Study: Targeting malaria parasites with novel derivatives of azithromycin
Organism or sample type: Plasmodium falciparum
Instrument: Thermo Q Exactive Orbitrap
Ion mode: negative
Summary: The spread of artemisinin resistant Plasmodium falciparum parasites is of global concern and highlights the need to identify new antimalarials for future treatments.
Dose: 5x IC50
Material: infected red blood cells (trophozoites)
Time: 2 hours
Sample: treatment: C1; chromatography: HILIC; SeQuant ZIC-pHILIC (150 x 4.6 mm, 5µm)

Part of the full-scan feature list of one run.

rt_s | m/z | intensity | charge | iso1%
578 | 303.909 | 7.5e4 | - | -
578 | 121.030 | 5.6e4 | - | -
578 | 1001.334 | 4.8e4 | - | -
578 | 190.954 | 3.9e4 | - | -
579 | 719.765 | 6.4e4 | - | -
579 | 316.045 | 6.1e4 | - | -
579 | 1116.641 | 5.4e4 | - | -
579 | 772.747 | 4.7e4 | - | -
579 | 875.737 | 4.6e4 | - | -
579 | 335.900 | 1.8e5 | - | -
579 | 694.807 | 9.5e4 | - | -
579 | 377.983 | 8.1e4 | - | -
579 | 864.728 | 6.5e4 | - | -
579 | 727.781 | 6.3e4 | - | -
579 | 158.989 | 4.7e4 | - | -
579 | 144.964 | 3.6e4 | - | -
580 | 188.907 | 1.2e5 | - | -
580 | 188.967 | 1.1e5 | - | -
580 | 437.166 | 1.0e5 | - | -
580 | 122.984 | 9.9e4 | - | -
580 | 228.969 | 7.4e4 | - | -
580 | 878.210 | 6.2e4 | - | -
580 | 222.915 | 5.1e4 | - | -
580 | 129.092 | 4.6e4 | - | -
581 | 992.691 | 5.8e4 | - | -
581 | 90.028 | 5.7e4 | - | -
581 | 686.779 | 5.5e4 | - | -
582 | 248.054 | 7.0e4 | - | -
582 | 739.262 | 6.9e4 | - | -
582 | 1089.636 | 6.9e4 | - | -
582 | 204.064 | 6.2e4 | - | -
582 | 100.979 | 6.0e4 | - | -
582 | 91.639 | 5.4e4 | - | -
582 | 842.761 | 5.4e4 | - | -
583 | 155.021 | 8.0e4 | - | -
583 | 1056.652 | 4.8e4 | - | -
584 | 754.083 | 1.1e5 | - | -
584 | 294.180 | 8.0e4 | - | -
584 | 141.982 | 6.3e4 | - | -
584 | 702.793 | 5.5e4 | - | -
584 | 613.299 | 5.4e4 | - | -
584 | 190.955 | 5.2e4 | - | -
586 | 312.012 | 1.2e5 | - | -
586 | 188.972 | 9.9e4 | - | -
586 | 122.985 | 8.2e4 | - | -
586 | 188.912 | 6.6e4 | - | -
586 | 641.825 | 6.2e4 | - | -
586 | 122.953 | 5.8e4 | - | -
586 | 120.046 | 3.0e4 | - | -
587 | 168.973 | 5.2e4 | - | -
587 | 103.999 | 4.9e4 | - | -
588 | 314.919 | 6.7e4 | - | -
588 | 239.140 | 5.9e4 | - | -
589 | 762.483 | 5.5e4 | - | -
589 | 992.688 | 5.4e4 | - | -
589 | 269.249 | 4.6e4 | - | -
590 | 188.906 | 1.3e5 | - | -
590 | 100.973 | 1.2e5 | - | -
590 | 122.951 | 9.9e4 | - | -
590 | 228.888 | 8.2e4 | - | -
590 | 273.925 | 6.1e4 | - | -
590 | 187.098 | 5.2e4 | - | -
590 | 144.955 | 5.0e4 | - | -
591 | 206.970 | 4.3e4 | - | -
591 | 928.719 | 4.3e4 | - | -
591 | 184.985 | 3.5e4 | - | -
592 | 789.400 | 1.3e5 | - | -
592 | 719.265 | 9.3e4 | - | -
592 | 886.725 | 8.9e4 | - | -
592 | 557.842 | 8.0e4 | - | -
592 | 228.908 | 7.7e4 | - | -
592 | 188.953 | 7.1e4 | - | -
592 | 906.733 | 5.5e4 | - | -
592 | 302.970 | 3.1e4 | - | -
593 | 157.013 | 2.1e5 | - | -
593 | 749.762 | 1.0e5 | - | -
593 | 144.981 | 7.2e4 | - | -
593 | 262.978 | 6.0e4 | - | -
593 | 384.905 | 5.8e4 | - | -
593 | 351.919 | 4.7e4 | - | -
594 | 197.006 | 1.1e5 | - | -
594 | 331.923 | 8.4e4 | - | -
594 | 873.379 | 6.9e4 | - | -
594 | 122.957 | 5.8e4 | - | -
594 | 298.937 | 4.5e4 | - | -
595 | 100.979 | 7.4e4 | - | -
595 | 820.779 | 3.0e4 | - | -
596 | 1003.671 | 1.0e5 | - | -
596 | 188.973 | 5.4e4 | - | -
597 | 122.982 | 8.9e4 | - | -
597 | 327.168 | 6.9e4 | - | -
597 | 96.970 | 6.9e4 | - | -
597 | 813.735 | 6.3e4 | - | -
597 | 188.917 | 4.9e4 | - | -
598 | 760.754 | 9.1e4 | - | -
598 | 119.050 | 4.5e4 | - | -
599 | 314.900 | 2.2e5 | - | -
599 | 754.082 | 1.1e5 | - | -
599 | 259.130 | 5.1e4 | - | -
599 | 772.746 | 5.0e4 | - | -
599 | 103.999 | 4.8e4 | - | -
599 | 524.869 | 4.8e4 | - | -
599 | 158.989 | 3.1e4 | - | -
599 | 590.815 | 2.0e5 | - | -
599 | 295.406 | 9.6e4 | - | -
599 | 700.847 | 8.3e4 | - | -
599 | 164.964 | 7.2e4 | - | -
600 | 822.755 | 6.9e4 | - | -
600 | 171.139 | 5.4e4 | - | -
601 | 144.981 | 7.6e4 | - | -
601 | 1116.638 | 3.1e4 | - | -
602 | 526.838 | 1.4e5 | - | -
602 | 156.943 | 8.2e4 | - | -
602 | 247.094 | 7.1e4 | - | -
603 | 295.907 | 2.3e5 | - | -
603 | 730.783 | 5.0e4 | - | -
604 | 208.954 | 1.3e5 | - | -
604 | 402.873 | 1.1e5 | - | -
604 | 663.807 | 8.6e4 | - | -
604 | 441.864 | 8.2e4 | - | -
604 | 747.788 | 7.1e4 | - | -
604 | 860.047 | 4.8e4 | - | -
604 | 279.233 | 3.3e4 | - | -
605 | 504.860 | 7.7e4 | - | -
605 | 466.935 | 6.7e4 | - | -
605 | 420.878 | 6.4e4 | - | -
605 | 614.802 | 5.4e4 | - | -
605 | 124.002 | 3.4e4 | - | -
605 | 630.834 | 3.3e4 | - | -
605 | 864.730 | 3.1e4 | - | -
606 | 970.688 | 9.8e4 | - | -
606 | 334.875 | 3.4e4 | - | -
607 | 142.983 | 6.0e4 | - | -
608 | 207.954 | 2.2e5 | - | -
608 | 780.757 | 6.6e4 | - | -
608 | 236.106 | 5.0e4 | - | -
609 | 190.944 | 2.2e5 | - | -
609 | 230.936 | 1.9e5 | - | -
609 | 230.115 | 1.7e5 | - | -
609 | 91.040 | 1.1e5 | - | -
609 | 102.990 | 1.1e5 | - | -
609 | 705.797 | 9.1e4 | - | -
609 | 641.825 | 5.9e4 | - | -
609 | 105.936 | 5.6e4 | - | -
610 | 188.968 | 1.6e5 | - | -
610 | 228.908 | 8.9e4 | - | -
610 | 866.720 | 6.8e4 | - | -
610 | 560.317 | 5.3e4 | - | -
610 | 417.976 | 3.4e4 | - | -
611 | 696.778 | 1.4e5 | - | -
611 | 122.984 | 1.3e5 | - | -
611 | 122.951 | 1.1e5 | - | -
611 | 100.998 | 1.1e5 | - | -
611 | 100.972 | 1.1e5 | - | -
611 | 507.836 | 8.6e4 | - | -
611 | 1089.632 | 7.4e4 | - | -
611 | 739.262 | 5.1e4 | - | -
611 | 451.305 | 3.9e4 | - | -
611 | 190.955 | 3.4e4 | - | -
612 | 155.021 | 7.9e4 | - | -
612 | 206.970 | 5.2e4 | - | -
612 | 667.865 | 3.2e4 | - | -
613 | 632.174 | 5.4e4 | - | -
613 | 325.904 | 3.2e4 | - | -
614 | 438.236 | 1.6e5 | - | -
614 | 188.953 | 7.2e4 | - | -
614 | 859.794 | 6.9e4 | - | -
614 | 647.863 | 6.2e4 | - | -
614 | 193.051 | 5.5e4 | - | -
614 | 686.279 | 4.9e4 | - | -
615 | 753.829 | 1.1e5 | - | -
615 | 227.167 | 5.5e4 | - | -
615 | 144.954 | 4.8e4 | - | -
615 | 170.081 | 3.5e4 | - | -
615 | 163.964 | 3.2e4 | - | -
615 | 845.229 | 3.2e4 | - | -
616 | 826.808 | 8.1e4 | - | -
616 | 678.864 | 6.9e4 | - | -
616 | 456.434 | 5.8e4 | 2 | 41
616 | 272.019 | 5.5e4 | - | -
617 | 100.983 | 1.3e5 | - | -
617 | 214.070 | 6.2e4 | - | -
617 | 185.971 | 1.9e5 | - | -
617 | 773.830 | 7.8e4 | - | -
617 | 912.776 | 7.8e4 | - | -
617 | 519.918 | 6.7e4 | - | -
617 | 489.918 | 5.8e4 | - | -
617 | 228.888 | 5.5e4 | - | -
618 | 700.845 | 1.3e5 | - | -
618 | 742.837 | 1.1e5 | - | -
618 | 879.791 | 7.4e4 | - | -
619 | 806.810 | 7.6e4 | - | -
619 | 168.962 | 7.1e4 | - | -
620 | 489.304 | 8.4e4 | - | -
620 | 122.959 | 7.6e4 | - | -
620 | 614.890 | 6.5e4 | - | -
620 | 334.875 | 3.4e4 | - | -
621 | 720.845 | 8.7e4 | - | -
621 | 93.973 | 3.1e4 | - | -
622 | 508.926 | 7.1e4 | - | -
623 | 741.500 | 1.3e5 | - | -
623 | 511.024 | 1.0e5 | - | -
624 | 512.994 | 1.3e5 | - | -
624 | 188.957 | 1.3e5 | - | -
624 | 155.010 | 1.3e5 | - | -
624 | 235.076 | 1.0e5 | - | -
624 | 182.010 | 8.9e4 | - | -
624 | 424.945 | 8.5e4 | - | -
624 | 488.310 | 7.5e4 | - | -
624 | 409.028 | 4.3e4 | - | -
625 | 652.790 | 1.8e5 | - | -
625 | 894.860 | 9.9e4 | - | -
625 | 473.001 | 9.4e4 | - | -
625 | 744.931 | 9.2e4 | - | -
625 | 523.985 | 9.2e4 | - | -
626 | 123.971 | 1.6e5 | - | -
626 | 520.157 | 1.5e5 | - | -
626 | 788.895 | 1.4e5 | - | -
627 | 647.102 | 1.6e5 | - | -
627 | 407.028 | 1.4e5 | - | -
627 | 516.332 | 1.3e5 | - | -
627 | 499.172 | 1.0e5 | - | -
627 | 294.922 | 6.2e4 | - | -
627 | 166.950 | 5.5e4 | - | -
627 | 533.255 | 5.2e4 | - | -
627 | 541.136 | 5.2e4 | - | -
627 | 603.900 | 4.4e4 | - | -
628 | 123.902 | 1.7e5 | - | -
628 | 136.007 | 1.6e5 | - | -
628 | 815.065 | 1.6e5 | - | -
628 | 696.016 | 1.3e5 | - | -
628 | 466.936 | 1.2e5 | - | -
628 | 649.957 | 1.2e5 | - | -
628 | 643.034 | 9.9e4 | - | -
629 | 731.084 | 1.6e5 | - | -
629 | 112.986 | 5.4e4 | - | -
629 | 837.048 | 5.2e4 | - | -
629 | 472.005 | 2.1e5 | - | -
629 | 565.976 | 2.0e5 | - | -
629 | 793.081 | 1.2e5 | - | -
629 | 607.968 | 8.5e4 | - | -
629 | 448.180 | 5.3e4 | - | -
629 | 687.118 | 5.1e4 | - | -
630 | 498.176 | 2.2e5 | - | -
630 | 321.074 | 1.6e5 | - | -
630 | 581.156 | 1.0e5 | - | -
630 | 219.080 | 4.7e4 | - | -
630 | 508.927 | 4.0e4 | - | -
631 | 709.101 | 2.0e5 | - | -
631 | 345.053 | 1.7e5 | - | -
631 | 577.969 | 1.6e5 | - | -
631 | 463.261 | 1.4e5 | - | -
631 | 618.958 | 1.0e5 | - | -
631 | 281.112 | 8.1e4 | - | -
631 | 577.468 | 4.1e4 | - | -
632 | 766.914 | 1.7e5 | - | -
632 | 101.989 | 1.4e5 | - | -
632 | 661.952 | 1.1e5 | - | -
632 | 656.885 | 9.3e4 | - | -
632 | 556.985 | 4.4e4 | - | -
633 | 700.847 | 1.4e5 | - | -
633 | 477.927 | 1.2e5 | - | -
633 | 258.062 | 4.6e4 | - | -
634 | 125.900 | 1.1e5 | - | -
634 | 115.077 | 8.5e4 | - | -
635 | 456.434 | 1.1e5 | - | -
636 | 489.420 | 1.1e5 | - | -
636 | 100.996 | 9.4e4 | - | -
636 | 279.055 | 7.6e4 | - | -
636 | 140.984 | 5.3e4 | - | -
637 | 228.970 | 7.6e4 | - | -
637 | 678.863 | 6.6e4 | - | -
637 | 826.805 | 6.2e4 | - | -
638 | 753.828 | 1.4e5 | - | -
638 | 806.809 | 1.2e5 | - | -
638 | 143.108 | 9.2e4 | - | -
638 | 773.830 | 7.2e4 | - | -
638 | 91.637 | 3.4e4 | - | -
638 | 171.139 | 3.3e4 | - | -
639 | 146.046 | 1.9e5 | - | -
639 | 519.918 | 7.9e4 | - | -
639 | 859.792 | 5.9e4 | - | -
639 | 381.203 | 5.2e4 | - | -
640 | 208.954 | 1.2e5 | - | -
640 | 601.806 | 1.0e5 | - | -
640 | 377.983 | 9.3e4 | - | -
640 | 105.936 | 5.9e4 | - | -
640 | 190.955 | 5.7e4 | - | -
640 | 912.775 | 5.4e4 | - | -
640 | 184.937 | 4.2e4 | - | -
642 | 526.839 | 1.4e5 | - | -
642 | 813.736 | 5.5e4 | - | -
642 | 661.450 | 5.2e4 | - | -
643 | 124.972 | 1.2e5 | - | -
643 | 122.951 | 9.2e4 | - | -
643 | 122.977 | 6.6e4 | - | -
643 | 221.155 | 6.2e4 | - | -
643 | 206.913 | 5.5e4 | - | -
644 | 230.936 | 2.0e5 | - | -
644 | 312.011 | 1.4e5 | - | -
644 | 168.050 | 9.6e4 | - | -
644 | 314.919 | 6.9e4 | - | -
644 | 228.894 | 5.3e4 | - | -
644 | 895.369 | 1.2e5 | - | -
644 | 674.796 | 1.0e5 | - | -
644 | 648.120 | 9.5e4 | - | -
644 | 122.958 | 6.2e4 | - | -
645 | 526.835 | 2.1e5 | - | -
645 | 860.048 | 9.6e4 | - | -
645 | 666.281 | 9.1e4 | - | -
645 | 100.998 | 7.7e4 | - | -
645 | 227.202 | 6.6e4 | - | -
645 | 1120.632 | 6.6e4 | - | -
645 | 100.979 | 6.4e4 | - | -
645 | 1089.635 | 4.9e4 | - | -
646 | 368.384 | 1.8e5 | - | -
646 | 442.863 | 7.2e4 | - | -
646 | 474.315 | 5.8e4 | - | -
646 | 100.999 | 5.4e4 | - | -
646 | 206.989 | 4.4e4 | - | -
647 | 749.762 | 1.2e5 | - | -
647 | 919.699 | 5.9e4 | - | -
647 | 906.736 | 5.7e4 | - | -
648 | 188.908 | 1.2e5 | - | -
648 | 122.952 | 9.4e4 | - | -
648 | 228.889 | 8.1e4 | - | -
648 | 864.737 | 6.7e4 | - | -
648 | 727.780 | 5.6e4 | - | -
648 | 184.939 | 5.0e4 | - | -
648 | 1037.158 | 4.8e4 | - | -
648 | 188.976 | 4.7e4 | - | -
649 | 568.834 | 1.8e5 | - | -
649 | 792.746 | 5.2e4 | - | -
649 | 168.973 | 5.1e4 | - | -
650 | 462.869 | 2.0e5 | - | -
650 | 250.037 | 1.8e5 | - | -
650 | 288.157 | 1.3e5 | - | -
650 | 672.826 | 5.2e4 | - | -
651 | 145.979 | 1.5e5 | - | -
651 | 146.966 | 1.4e5 | - | -
651 | 950.689 | 1.3e5 | - | -
651 | 652.817 | 1.1e5 | - | -
651 | 101.981 | 7.5e4 | - | -
651 | 826.731 | 7.3e4 | - | -
651 | 825.229 | 6.2e4 | - | -
651 | 253.218 | 6.2e4 | - | -
651 | 142.983 | 5.7e4 | - | -
651 | 166.047 | 3.1e4 | - | -
652 | 335.900 | 2.0e5 | - | -
652 | 313.918 | 1.3e5 | - | -
652 | 537.833 | 1.2e5 | - | -
652 | 141.982 | 7.5e4 | - | -
652 | 898.211 | 5.4e4 | - | -
652 | 131.091 | 4.8e4 | - | -
652 | 875.735 | 3.7e4 | - | -
652 | 89.025 | 3.1e4 | - | -
653 | 348.388 | 2.0e5 | - | -
653 | 296.908 | 1.1e5 | - | -
653 | 719.263 | 8.5e4 | 2 | 80
653 | 190.583 | 5.8e4 | - | -
653 | 495.293 | 5.7e4 | - | -
653 | 122.986 | 3.9e4 | - | -
653 | 312.895 | 3.1e4 | - | -
654 | 780.758 | 9.7e4 | - | -
654 | 686.782 | 8.0e4 | - | -
654 | 719.097 | 7.3e4 | - | -
654 | 188.962 | 6.6e4 | - | -
654 | 754.417 | 5.4e4 | - | -
654 | 547.828 | 4.8e4 | - | -
655 | 767.416 | 1.1e5 | - | -
655 | 789.780 | 6.1e4 | - | -
655 | 485.854 | 5.2e4 | - | -
655 | 124.002 | 4.6e4 | - | -
656 | 404.156 | 1.2e5 | - | -
656 | 610.825 | 1.1e5 | - | -
656 | 866.718 | 7.2e4 | - | -
656 | 1116.639 | 5.6e4 | - | -
656 | 798.802 | 5.6e4 | - | -
656 | 426.137 | 5.3e4 | - | -
656 | 536.316 | 4.3e4 | - | -
656 | 817.399 | 4.2e4 | - | -
657 | 601.806 | 1.5e5 | - | -
657 | 825.729 | 1.5e5 | - | -
657 | 495.842 | 8.1e4 | - | -
657 | 928.716 | 6.2e4 | - | -
657 | 190.955 | 6.2e4 | - | -
657 | 845.227 | 5.2e4 | - | -
657 | 820.783 | 4.2e4 | - | -
658 | 877.708 | 1.7e5 | - | -
658 | 621.816 | 1.4e5 | - | -
658 | 789.406 | 1.3e5 | - | -
658 | 159.078 | 7.3e4 | - | -
658 | 778.788 | 6.2e4 | - | -
658 | 91.639 | 5.9e4 | - | -
658 | 294.110 | 4.6e4 | - | -
658 | 853.751 | 4.3e4 | - | -
659 | 590.815 | 1.7e5 | - | -
659 | 348.889 | 1.5e5 | - | -
659 | 1142.619 | 7.7e4 | - | -
659 | 228.908 | 7.6e4 | - | -
